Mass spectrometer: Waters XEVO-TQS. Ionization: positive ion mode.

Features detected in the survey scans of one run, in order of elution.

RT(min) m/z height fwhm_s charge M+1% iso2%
4.27 123.307 3.2e6 18 - - -
4.27 117.800 3.2e6 37 - - -
4.27 123.243 3.1e6 33 - - -
4.27 278.337 3.0e6 8 - - -
4.27 147.642 2.9e6 8 - - -
4.27 161.154 2.9e6 43 - - -
4.27 176.779 2.8e6 22 - - -
4.27 122.795 2.8e6 20 - - -
4.27 199.448 2.5e6 14 - - -
4.27 122.667 2.5e6 24 - - -
4.27 121.962 2.4e6 29 - - -
4.27 178.892 2.3e6 31 - - -
4.27 128.814 2.3e6 14 - - -
4.30 293.512 5.0e6 63 - - -
4.30 293.576 3.8e6 122 - - -
4.30 222.436 3.5e6 59 - - -
4.30 221.860 3.4e6 33 - - -
4.30 194.133 3.4e6 118 - - -
4.30 87.700 3.3e6 27 - - -
4.30 194.965 3.2e6 80 - - -
4.30 122.987 3.0e6 31 - - -
4.30 176.907 3.0e6 22 - - -
4.30 113.957 3.0e6 39 - - -
4.30 177.355 2.6e6 39 - - -
4.30 147.578 2.6e6 12 - - -
4.30 219.042 2.3e6 24 - - -
4.30 122.090 2.2e6 12 - - -
4.33 171.336 4.8e6 57 - - -
4.33 182.094 3.4e6 29 - - -
4.33 295.625 3.2e6 14 - - -
4.33 217.313 3.1e6 18 - - -
4.33 148.026 2.8e6 45 - - -
4.33 293.640 2.7e6 14 - - -
4.33 113.829 2.1e6 10 - - -
4.37 294.792 5.5e6 114 - - -
4.37 294.600 4.1e6 77 - - -
4.40 294.729 4.9e6 65 - - -
4.40 199.191 3.0e6 33 - - -
4.40 193.876 3.0e6 47 - - -
4.40 149.947 2.9e6 22 - - -
4.40 194.709 2.7e6 12 - - -
4.40 281.282 2.7e6 69 - - -
4.40 199.384 2.6e6 20 - - -
4.40 114.277 2.6e6 14 - - -
4.40 219.362 2.0e6 14 - - -
4.44 226.726 3.2e6 12 - - -
4.44 194.773 2.6e6 37 - - -
4.47 235.307 2.9e6 14 - - -
4.47 615.621 2.6e6 8 - - -
4.50 353.251 4.3e6 16 - - -
4.50 226.854 3.4e6 18 - - -
4.54 353.187 3.0e6 20 - - -
4.57 616.838 5.7e6 12 - - -
4.57 88.020 4.2e6 14 - - -
4.57 758.257 3.7e6 10 - - -
4.61 177.739 7.6e6 33 - - -
4.61 170.695 3.9e6 37 - - -
4.61 87.828 3.4e6 35 - - -
4.64 840.648 1.3e7 14 - - -
4.64 840.264 1.0e7 14 - - -
4.64 839.944 9.3e6 6 - - -
4.64 842.504 8.0e6 14 - - -
4.64 74.315 6.4e6 37 - - -
4.64 99.612 5.1e6 37 - - -
4.64 222.244 5.0e6 31 - - -
4.64 144.120 4.9e6 10 - - -
4.64 182.414 3.6e6 10 - - -
4.67 480.215 8.2e7 8 - - -
4.67 480.279 7.8e7 8 - - -
4.67 480.151 7.5e7 8 - - -
4.67 480.535 7.4e7 8 - - -
4.67 480.086 7.3e7 8 - - -
4.67 480.343 7.0e7 8 - - -
4.67 480.471 7.0e7 8 - - -
4.67 480.791 6.9e7 6 - - -
4.67 480.022 6.9e7 8 - - -
4.67 480.407 6.7e7 8 - - -
4.67 479.958 6.6e7 8 - - -
4.67 479.894 6.2e7 8 - - -
4.67 480.727 6.2e7 8 - - -
4.67 480.663 6.0e7 6 - - -
4.67 479.830 6.0e7 8 - - -
4.67 480.599 5.9e7 8 - - -
4.67 480.855 5.8e7 6 - - -
4.67 479.766 4.6e7 8 - - -
4.67 480.919 4.6e7 6 - - -
4.67 480.983 4.5e7 6 - - -
4.67 481.047 3.6e7 6 - - -
4.67 481.111 3.2e7 8 - - -
4.67 533.098 3.1e7 10 - - -
4.67 533.354 3.0e7 10 - - -
4.67 533.162 2.9e7 10 - - -
4.67 479.702 2.9e7 12 - - -
4.67 533.226 2.7e7 10 - - -
4.67 481.239 2.5e7 6 - - -
4.67 533.418 2.5e7 10 - - -
4.67 532.905 2.5e7 10 - - -
4.67 533.610 2.4e7 12 - - -
4.67 533.034 2.4e7 10 - - -
4.67 533.290 2.3e7 10 - - -
